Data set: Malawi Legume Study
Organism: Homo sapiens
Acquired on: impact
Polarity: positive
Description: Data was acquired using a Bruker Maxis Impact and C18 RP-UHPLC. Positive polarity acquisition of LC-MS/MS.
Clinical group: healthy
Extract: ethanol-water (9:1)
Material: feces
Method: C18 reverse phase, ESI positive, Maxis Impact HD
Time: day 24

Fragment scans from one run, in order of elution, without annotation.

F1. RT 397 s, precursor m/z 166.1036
m/z Abundance
83.060 8.6
84.959 31.9
85.038 5.8
105.034 11.0
123.093 9.9
124.087 100.0
125.079 5.8
127.014 6.5
131.003 8.9
149.072 8.6
150.064 6.9
150.082 10.6
162.005 7.5

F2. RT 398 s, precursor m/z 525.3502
m/z Abundance
104.107 3.9
142.158 3.5
184.075 7.2
276.091 7.4
278.104 5.7
291.106 4.3
310.056 3.2
311.068 3.8
312.070 4.8
326.072 3.3
327.080 13.4
340.088 3.7
341.308 4.6
346.033 43.2
347.037 10.4
348.038 12.9
363.060 4.0
365.055 3.8
383.017 12.3
383.152 4.9
385.016 3.9
454.091 16.5
456.091 5.0
510.153 100.0
511.159 18.1
512.151 26.5
522.374 4.6
525.356 15.2

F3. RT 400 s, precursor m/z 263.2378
m/z Abundance
81.051 4.1
85.099 3.9
91.056 6.6
95.085 6.2
105.070 4.7
109.103 10.1
113.097 4.1
119.084 4.9
133.097 4.3
149.130 5.6
151.112 6.4
155.143 3.6
157.979 3.6
163.149 6.2
164.150 5.8
165.168 4.7
176.147 5.6
177.160 4.1
179.092 7.5
203.056 4.3
207.118 3.4
245.225 10.5
263.240 100.0

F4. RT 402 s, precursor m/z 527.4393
m/z Abundance
89.060 32.1
125.128 7.0
133.089 23.4
295.910 8.1
312.064 9.7
327.201 35.4
328.204 9.1
329.074 7.7
341.307 10.6
346.031 19.0
347.029 7.9
348.030 27.5
350.041 9.1
377.060 7.9
419.281 7.2
454.087 7.2
455.092 10.8
456.082 14.3
509.406 8.9
510.155 100.0
510.395 10.1
511.160 33.1
512.150 73.1
513.148 9.7
514.158 10.8
524.367 8.5
525.370 15.7
527.434 16.8

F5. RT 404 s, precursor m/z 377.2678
m/z Abundance
89.062 11.1
119.084 4.9
122.029 4.2
133.086 13.3
149.055 5.4
151.096 6.7
171.030 9.6
177.127 7.9
193.160 4.9
195.120 38.2
196.128 4.2
204.937 4.2
207.105 9.1
234.925 4.7
264.943 6.2
278.850 4.2
285.035 11.1
289.865 8.4
311.006 5.4
321.140 6.4
326.770 9.6
330.987 3.9
357.244 5.4
375.126 4.7
377.270 100.0

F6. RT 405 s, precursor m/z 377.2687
m/z Abundance
87.044 5.7
107.063 4.4
133.085 7.3
149.063 4.2
158.967 6.7
177.112 4.8
195.124 14.1
196.103 3.2
202.038 3.8
297.999 3.4
305.145 6.3
315.139 6.5
357.087 4.6
361.080 4.4
375.207 5.7
375.320 3.6
377.264 100.0

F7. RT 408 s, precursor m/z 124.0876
m/z Abundance
83.060 10.2
124.087 100.0

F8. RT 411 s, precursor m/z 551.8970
m/z Abundance
81.033 58.5
117.092 73.1
118.085 48.8
123.091 100.0
186.127 70.7
198.963 68.3
206.107 48.8
215.134 73.1
220.071 60.9
233.177 60.9
235.026 78.0
239.241 87.8
246.101 63.4
251.193 53.6
255.160 75.6
269.213 73.1
315.123 68.3
327.333 53.6
369.029 75.6
384.294 68.3
389.109 73.1
407.067 85.3
449.924 48.8
492.231 56.1
519.239 48.8
523.074 68.3
526.145 48.8
547.889 85.3

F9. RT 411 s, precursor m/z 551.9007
m/z Abundance
76.076 75.6
80.948 82.9
117.090 65.9
130.083 53.7
166.122 70.8
173.133 78.0
175.133 100.0
181.117 56.1
186.128 78.0
237.009 56.1
262.001 75.6
271.269 56.1
274.273 51.2
291.222 61.0
337.107 63.4
342.303 53.7
344.808 53.7
365.237 63.4
393.284 56.1
463.870 65.9
485.240 56.1
486.950 58.5
523.356 61.0
543.378 100.0
544.382 61.0
545.282 51.2
548.359 56.1
549.402 61.0

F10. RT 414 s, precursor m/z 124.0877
m/z Abundance
83.059 1.7
116.970 0.8
124.087 100.0

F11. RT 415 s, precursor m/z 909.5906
m/z Abundance
168.041 16.1
172.029 6.7
175.033 5.8
201.005 6.1
222.142 9.9
232.949 6.4
285.139 9.9
291.173 7.9
313.273 6.7
338.120 14.6
372.050 5.8
424.976 6.7
435.247 9.6
541.283 13.5
563.320 7.0
580.331 6.4
586.413 7.6
594.976 8.2
666.890 8.2
707.466 7.6
726.000 7.3
781.223 6.1
811.673 6.1
863.596 13.7
864.561 11.1
905.646 29.2
906.625 9.6
909.580 100.0

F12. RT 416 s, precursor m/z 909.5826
m/z Abundance
87.045 14.8
177.134 4.3
203.114 5.2
251.089 4.6
358.855 4.3
431.970 3.9
437.199 4.3
440.975 4.5
445.276 3.6
473.758 3.6
479.103 5.7
510.989 3.9
524.967 4.5
527.220 3.6
565.130 4.3
618.187 4.5
626.035 4.1
653.306 5.0
842.002 6.4
863.463 3.8
863.585 16.4
864.572 5.2
873.434 5.4
895.172 5.5
905.626 4.1
906.486 4.6
906.608 7.0
909.583 100.0

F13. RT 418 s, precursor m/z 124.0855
m/z Abundance
84.056 1.2
107.062 1.6
124.087 100.0

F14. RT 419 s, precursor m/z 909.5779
m/z Abundance
126.089 7.0
138.057 8.9
171.018 6.2
173.021 7.0
186.029 6.0
195.103 8.4
196.955 6.0
226.010 11.4
251.251 6.2
255.006 10.0
306.942 6.8
317.909 8.4
325.121 7.9
334.353 6.8
346.291 6.2
440.235 8.1
482.103 8.1
504.256 6.5
515.301 7.9
573.293 7.0
578.545 8.4
621.116 6.2
671.010 6.8
684.914 7.0
863.585 8.1
865.591 12.5
906.648 8.4
909.586 100.0

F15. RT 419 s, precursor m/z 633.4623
m/z Abundance
90.062 7.8
125.117 9.6
174.983 6.2
185.083 7.1
234.939 7.5
250.920 5.9
263.136 6.5
279.043 6.5
304.993 7.1
305.162 9.9
323.108 8.1
325.153 7.5
326.975 7.8
374.960 5.6
379.050 10.9
384.861 6.5
391.166 6.5
494.496 9.9
495.504 11.5
539.386 6.8
561.296 6.2
564.608 9.9
569.042 8.4
613.478 5.9
630.272 5.9
630.313 10.9
631.081 5.9
633.459 100.0

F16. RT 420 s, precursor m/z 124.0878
m/z Abundance
83.056 0.9
107.058 1.0
124.087 100.0

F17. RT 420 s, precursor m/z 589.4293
m/z Abundance
189.133 4.6
226.957 5.3
290.223 3.9
297.155 5.3
313.278 5.3
318.963 4.1
343.130 4.8
365.142 5.6
373.218 4.6
380.980 5.1
383.197 5.6
410.130 6.3
413.371 6.1
424.823 7.0
485.101 3.9
492.158 6.8
493.031 4.1
505.259 4.8
512.428 4.8
520.279 4.6
527.017 5.1
538.173 5.3
552.229 6.8
554.320 6.5
584.167 4.8
586.409 6.8
587.437 6.8
589.436 100.0

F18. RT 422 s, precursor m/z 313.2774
m/z Abundance
81.069 8.5
97.067 7.4
105.033 9.5
137.095 6.2
149.058 100.0
149.093 5.9
152.008 6.2
169.076 6.2
171.915 4.6
193.919 6.2
211.044 5.9
230.138 7.2
242.285 4.1
243.066 7.2
270.277 5.1
278.229 4.6
311.143 4.9
311.194 6.4
311.258 4.6
313.274 18.7

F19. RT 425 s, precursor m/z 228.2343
m/z Abundance
83.087 4.1
84.082 10.2
117.961 4.5
121.106 4.8
137.013 3.6
189.117 6.2
210.222 3.9
211.130 4.3
228.235 100.0

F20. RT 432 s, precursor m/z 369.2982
m/z Abundance
88.073 63.6
97.068 47.7
101.074 56.8
109.070 65.9
123.114 70.4
146.052 72.7
165.092 52.2
169.159 54.5
173.956 47.7
176.154 52.2
193.089 77.2
231.135 50.0
240.245 52.2
247.248 56.8
256.267 63.6
309.335 79.5
324.331 50.0
335.290 50.0
345.192 52.2
348.738 52.2
357.395 100.0
359.213 52.2
361.170 97.7
367.142 47.7
367.231 68.2
367.259 50.0
367.338 56.8
367.420 50.0

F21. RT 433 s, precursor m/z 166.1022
m/z Abundance
84.961 4.7
107.052 6.0
109.042 5.4
124.087 54.3
125.088 5.8
139.083 4.1
148.090 8.0
151.066 3.9
166.100 100.0

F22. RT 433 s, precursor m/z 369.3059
m/z Abundance
82.075 12.1
137.057 7.1
189.133 6.4
195.956 7.4
246.003 7.1
255.065 6.1
275.096 6.7
291.176 13.1
312.055 6.7
322.222 6.4
324.330 11.1
330.403 16.2
336.081 9.8
367.175 16.5
369.302 100.0

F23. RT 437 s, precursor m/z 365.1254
m/z Abundance
85.034 27.9
89.037 32.3
97.062 35.3
111.038 41.2
162.995 44.1
226.956 29.4
230.985 41.2
243.096 36.8
257.237 30.9
267.954 35.3
308.957 23.5
329.215 33.8
330.920 27.9
339.179 38.2
363.181 100.0

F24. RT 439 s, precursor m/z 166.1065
m/z Abundance
81.043 7.6
84.032 5.0
85.039 5.7
85.050 6.6
93.073 4.6
107.048 4.1
107.064 3.9
123.006 5.3
123.083 5.7
124.087 100.0
125.073 28.0
125.093 13.1
127.010 4.8
139.090 6.2
148.090 9.4
149.100 6.4
151.050 4.6

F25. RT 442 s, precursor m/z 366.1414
m/z Abundance
105.035 37.4
139.046 13.5
179.073 12.3
184.875 14.8
197.061 14.2
221.982 11.0
237.001 11.6
265.981 12.9
310.318 16.1
329.214 16.1
363.066 16.8
366.144 100.0

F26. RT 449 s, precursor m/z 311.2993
m/z Abundance
81.069 5.8
97.068 6.6
97.104 4.9
107.082 4.1
121.103 12.1
123.114 7.3
129.127 8.7
135.118 4.9
142.905 5.8
149.136 13.1
164.154 7.3
165.059 4.4
166.056 6.6
172.099 7.0
181.160 5.3
184.900 6.1
191.183 8.3
201.206 5.1
224.105 4.9
234.218 7.3
234.914 4.9
247.246 11.4
265.221 4.9
266.257 9.2
270.283 100.0
271.284 18.2
277.246 5.3
309.151 5.8

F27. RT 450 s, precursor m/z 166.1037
m/z Abundance
101.870 10.6
124.088 100.0
125.066 15.0
125.086 37.8
126.071 11.6
148.052 7.2
148.088 14.4
149.094 8.8

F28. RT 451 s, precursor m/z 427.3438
m/z Abundance
82.945 9.8
90.977 15.7
105.004 8.2
122.982 13.7
161.094 5.6
161.130 11.4
165.091 6.5
168.041 8.2
173.998 5.2
200.042 7.5
203.181 8.2
226.016 5.2
230.990 6.5
237.111 6.5
289.100 6.9
294.914 6.2
393.290 12.1
409.396 6.9
425.071 11.1
425.307 7.2
425.386 7.5
427.340 100.0

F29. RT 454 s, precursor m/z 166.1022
m/z Abundance
81.044 4.2
107.973 3.6
124.087 71.9
125.075 10.3
125.094 4.2
139.071 4.9
148.089 6.2
149.087 3.8
155.976 3.1
166.099 100.0

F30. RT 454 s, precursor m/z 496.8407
m/z Abundance
83.085 45.6
88.035 54.4
98.992 45.6
101.073 61.4
106.053 43.9
109.101 47.4
114.952 70.2
173.117 43.9
180.074 36.8
184.070 42.1
184.894 47.4
188.105 52.6
201.006 42.1
205.050 36.8
217.110 42.1
232.127 40.4
311.173 45.6
321.210 35.1
356.150 64.9
360.228 42.1
362.917 36.8
373.212 52.6
427.734 38.6
428.940 35.1
443.787 54.4
476.347 42.1
494.352 72.0
496.839 100.0

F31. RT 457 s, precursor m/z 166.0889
m/z Abundance
81.047 4.4
84.044 7.1
110.072 4.6
120.086 4.0
124.068 4.2
124.089 100.0
125.073 12.2
148.091 8.0

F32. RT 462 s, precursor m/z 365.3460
m/z Abundance
98.974 36.1
99.103 26.2
107.087 41.0
109.105 67.2
110.108 37.7
149.025 68.8
153.967 45.9
161.137 36.1
169.037 70.5
172.971 50.8
194.107 41.0
196.110 31.2
280.085 29.5
330.718 31.2
337.234 26.2
348.179 100.0
363.224 31.2

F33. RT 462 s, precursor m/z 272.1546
m/z Abundance
85.103 5.3
123.119 8.6
133.100 6.6
143.114 7.1
145.015 4.8
148.086 4.3
149.132 4.8
151.999 5.8
177.062 8.1
213.102 4.8
230.146 4.6
231.147 7.3
270.156 5.3
270.255 13.7
270.284 100.0
272.158 24.3

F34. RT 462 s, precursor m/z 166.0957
m/z Abundance
81.043 4.4
83.061 3.2
84.044 7.8
107.061 7.1
122.059 4.1
123.096 4.8
124.089 54.4
124.114 4.1
125.067 8.8
131.063 4.1
148.091 8.8
149.078 4.9
155.934 6.0
166.099 100.0

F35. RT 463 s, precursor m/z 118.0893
m/z Abundance
76.934 9.7
118.087 100.0

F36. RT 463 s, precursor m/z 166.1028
m/z Abundance
81.044 3.7
84.044 2.4
85.046 6.4
108.004 3.0
111.003 2.4
111.063 3.0
124.088 44.3
125.087 8.7
148.086 3.1
149.071 3.5
151.015 2.4
166.099 100.0

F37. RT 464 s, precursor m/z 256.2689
m/z Abundance
85.102 9.4
89.067 8.9
121.100 6.4
123.119 5.3
133.084 8.6
133.103 5.0
149.097 8.3
171.996 5.6
193.200 9.2
200.965 5.3
231.162 5.6
238.254 4.7
239.221 7.2
256.268 100.0

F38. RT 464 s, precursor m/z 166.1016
m/z Abundance
83.062 2.5
104.051 2.5
118.949 3.6
123.055 3.6
124.088 70.5
125.072 6.5
125.087 11.2
127.139 2.8
138.109 3.8
149.057 2.5
166.098 100.0

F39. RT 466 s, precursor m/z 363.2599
m/z Abundance
97.064 58.2
149.025 100.0
151.014 30.9
154.971 34.5
169.033 32.7
184.881 36.4
226.921 47.3
226.953 54.5
293.191 38.2
294.934 36.4
361.159 45.5
361.186 38.2
361.273 76.4

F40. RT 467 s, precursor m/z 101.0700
m/z Abundance
100.075 7.0
100.113 19.2
101.049 4.6
101.072 100.0

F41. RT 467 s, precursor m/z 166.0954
m/z Abundance
107.063 3.6
124.089 100.0
125.074 7.8
147.902 2.8
148.044 2.8
148.078 6.0
151.016 3.1

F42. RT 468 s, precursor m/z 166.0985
m/z Abundance
82.026 2.9
85.041 3.2
120.045 3.6
124.089 100.0
125.064 2.7
125.086 5.7
148.091 6.7
150.059 3.9
155.915 4.5
166.099 77.4

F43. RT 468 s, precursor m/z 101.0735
m/z Abundance
83.086 22.4
98.008 9.8
101.072 100.0

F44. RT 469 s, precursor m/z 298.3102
m/z Abundance
81.074 6.1
89.063 11.2
95.087 13.0
241.146 7.6
252.879 5.8
279.169 4.8
298.315 100.0

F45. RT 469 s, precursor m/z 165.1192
m/z Abundance
81.042 7.5
107.064 7.5
124.089 100.0
125.995 5.4
148.084 14.2

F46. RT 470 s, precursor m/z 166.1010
m/z Abundance
83.057 4.8
98.058 4.0
107.064 3.6
123.090 4.1
124.088 76.9
125.091 12.8
148.090 5.2
149.074 5.7
150.068 5.5
166.100 100.0

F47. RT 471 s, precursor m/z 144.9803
m/z Abundance
85.040 8.9
102.067 5.3
103.053 6.4
104.047 12.0
116.971 6.4
121.968 100.0
122.971 8.4
123.964 12.0
129.031 7.3
131.963 12.0
144.984 13.1

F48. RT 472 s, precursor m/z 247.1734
m/z Abundance
83.062 5.5
107.970 14.3
124.046 4.9
124.090 100.0
132.072 7.5
148.091 10.7
161.988 7.3
188.034 4.4
189.002 8.8
189.133 6.0
190.028 5.2
190.055 5.2
203.112 8.1
204.138 7.5
206.140 6.0
207.148 13.8
207.973 4.2
220.980 5.5
221.156 13.5
247.173 22.6

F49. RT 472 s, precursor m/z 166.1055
m/z Abundance
81.027 3.6
83.060 15.5
84.049 7.0
84.060 7.8
107.064 6.6
108.084 5.8
124.089 100.0
125.072 13.1
125.091 9.7
148.093 13.5
150.068 6.4
156.074 4.8

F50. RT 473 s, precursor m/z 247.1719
m/z Abundance
85.026 9.2
124.086 100.0
125.093 21.0
164.114 7.8
176.119 7.8
184.891 11.9
189.079 10.2
190.124 7.1
206.056 7.5

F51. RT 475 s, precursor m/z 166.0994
m/z Abundance
124.088 61.0
125.034 1.4
125.089 3.9
148.093 5.3
149.079 2.2
153.020 2.1
166.100 100.0
